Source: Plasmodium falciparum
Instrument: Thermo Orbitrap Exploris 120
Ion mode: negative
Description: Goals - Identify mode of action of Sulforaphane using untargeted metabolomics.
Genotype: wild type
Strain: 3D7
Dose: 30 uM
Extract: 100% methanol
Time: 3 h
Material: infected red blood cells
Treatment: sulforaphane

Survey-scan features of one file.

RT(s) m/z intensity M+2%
701 286.066 8.4e4 -
701 246.146 6.9e4 -
702 214.049 4.1e5 -
702 487.282 2.7e5 -
702 171.832 2.6e5 -
702 189.005 1.8e5 -
702 384.102 1.6e5 -
702 487.336 1.1e5 -
702 288.075 8.6e4 -
702 270.252 7.8e4 -
703 295.228 2.7e5 -
703 113.036 2.5e5 -
703 185.093 1.8e5 -
703 301.217 1.7e5 -
703 96.009 1.3e5 -
703 535.291 1.2e5 -
703 311.296 1.1e5 -
703 369.022 8.2e4 -
703 182.059 7.0e4 -
704 307.115 3.4e5 -
704 334.126 1.8e5 -
704 299.202 1.7e5 -
704 287.042 1.3e5 -
704 516.169 1.0e5 -
704 311.110 9.7e4 -
704 674.264 8.2e4 -
704 96.977 7.9e4 -
704 632.173 7.0e4 -
705 91.040 1.1e5 -
705 229.091 1.0e5 -
705 820.572 9.2e4 -
705 197.970 8.5e4 -
706 587.231 6.8e5 35
706 132.900 3.4e5 -
706 285.082 1.2e5 -
706 153.028 1.0e5 -
706 230.080 8.7e4 -
706 255.241 6.7e4 -
707 308.061 1.2e5 -
707 257.240 1.2e5 -
707 295.031 7.6e4 -
707 270.216 7.1e4 -
708 294.047 2.5e5 -
708 211.034 1.3e5 -
708 331.992 6.8e4 -
709 203.067 5.9e5 -
709 166.054 5.6e5 -
709 171.041 5.4e5 -
709 409.087 2.5e5 -
709 251.065 1.7e5 -
709 352.053 1.6e5 -
709 583.383 1.2e5 -
709 351.099 1.1e5 -
709 907.588 8.8e4 -
709 316.029 7.8e4 -
709 681.420 2.6e5 -
709 189.052 2.5e5 -
709 290.099 1.8e5 -
709 124.007 1.2e5 -
709 457.048 1.1e5 -
709 547.317 9.7e4 -
709 617.356 7.6e4 -
709 414.066 7.1e4 -
709 555.085 6.7e4 -
710 233.078 6.0e5 -
710 729.521 4.7e5 9
710 121.041 3.4e5 -
710 73.029 3.2e5 -
710 392.084 1.8e5 -
710 99.009 1.2e5 -
711 599.366 3.4e5 -
711 577.347 1.7e5 -
711 330.071 1.4e5 -
711 548.312 1.1e5 -
711 229.952 6.7e4 -
712 818.516 1.8e5 -
712 103.040 1.1e5 -
712 770.034 7.8e4 -
712 147.026 7.6e4 -
712 241.960 7.4e4 -
712 392.013 7.4e4 -
712 340.997 6.7e4 -
713 281.031 7.2e5 -
713 444.032 4.2e5 -
713 281.953 1.3e5 -
713 585.051 1.0e5 -
713 223.994 6.8e4 -
714 576.344 5.8e5 -
714 466.014 3.2e5 -
714 592.348 2.8e5 -
714 260.089 1.7e5 -
714 607.033 1.3e5 -
714 629.015 1.1e5 -
714 283.256 8.2e4 -
714 147.034 8.2e4 -
714 295.966 7.1e4 -
715 229.012 5.0e5 -
715 743.537 3.1e5 -
715 346.977 2.8e5 -
715 322.045 2.8e5 -
715 161.994 2.7e5 -
715 516.331 2.1e5 -
715 487.996 1.7e5 -
715 802.512 1.6e5 -
715 217.989 1.4e5 -
715 263.942 1.3e5 -
715 757.552 1.3e5 -
715 509.978 1.1e5 -
715 255.242 7.1e4 -
715 650.998 6.9e4 -
716 201.986 4.0e5 -
716 324.995 1.7e5 -
716 315.108 1.5e5 -
716 415.123 1.1e5 -
716 282.157 1.0e5 -
716 819.520 7.9e4 -
716 480.059 7.0e4 -
717 103.004 3.3e5 -
717 226.164 2.9e5 -
717 386.969 1.6e5 -
717 180.004 1.1e5 -
717 452.941 8.7e4 -
717 531.960 7.0e4 -
717 742.500 6.8e4 -
718 174.088 6.0e5 -
718 795.433 2.4e5 -
718 195.906 1.9e5 -
718 158.025 1.3e5 -
718 399.250 1.1e5 -
718 502.040 7.4e4 -
719 339.039 2.4e5 -
719 237.091 1.4e5 -
719 337.090 7.1e4 -
720 740.493 6.7e5 -
720 267.958 4.2e5 -
720 307.951 2.6e5 -
720 131.082 1.9e5 -
720 166.984 1.9e5 -
720 172.958 1.6e5 -
720 413.915 1.4e5 -
720 196.070 1.1e5 -
720 236.063 7.7e4 -
720 206.950 7.4e4 -
720 492.934 7.3e4 -
720 228.932 4.0e5 -
720 134.047 2.0e5 -
720 188.939 1.8e5 -
720 334.896 1.6e5 -
720 782.540 1.5e5 -
720 307.085 1.5e5 -
720 373.922 1.1e5 -
720 392.043 1.0e5 -
720 479.886 9.6e4 -
720 162.960 9.5e4 -
720 361.021 8.7e4 -
720 268.924 8.5e4 -
720 278.000 7.8e4 -
720 401.014 7.0e4 -
720 409.099 6.9e4 -
720 312.914 6.8e4 -
721 74.025 6.2e5 -
721 387.117 4.3e5 -
721 556.372 4.2e5 -
721 500.236 3.1e5 -
721 305.087 1.5e5 -
721 231.060 1.4e5 -
721 294.904 1.1e5 -
721 169.098 9.1e4 -
721 400.868 9.0e4 -
721 343.927 7.4e4 -
721 592.321 7.0e4 -
722 264.908 1.9e5 -
722 303.935 1.6e5 -
722 370.872 9.3e4 -
722 304.901 8.8e4 -
722 105.039 8.2e4 -
723 219.062 5.7e5 -
723 142.917 3.8e5 -
723 140.919 3.2e5 -
723 246.073 2.8e5 -
723 259.971 1.7e5 -
723 467.158 1.3e5 -
723 379.929 1.2e5 -
723 112.040 1.1e5 -
723 408.108 1.0e5 -
723 401.911 8.9e4 -
723 198.936 6.8e4 -
723 388.027 6.6e4 -
724 191.020 3.8e5 -
724 549.306 2.9e5 -
724 402.833 1.4e5 -
724 237.989 1.3e5 -
724 357.947 9.8e4 -
724 544.774 9.8e4 -
724 272.065 9.6e4 -
724 499.888 9.5e4 -
724 228.063 9.3e4 -
724 477.906 8.7e4 -
724 202.012 8.0e4 -
725 170.997 1.3e5 -
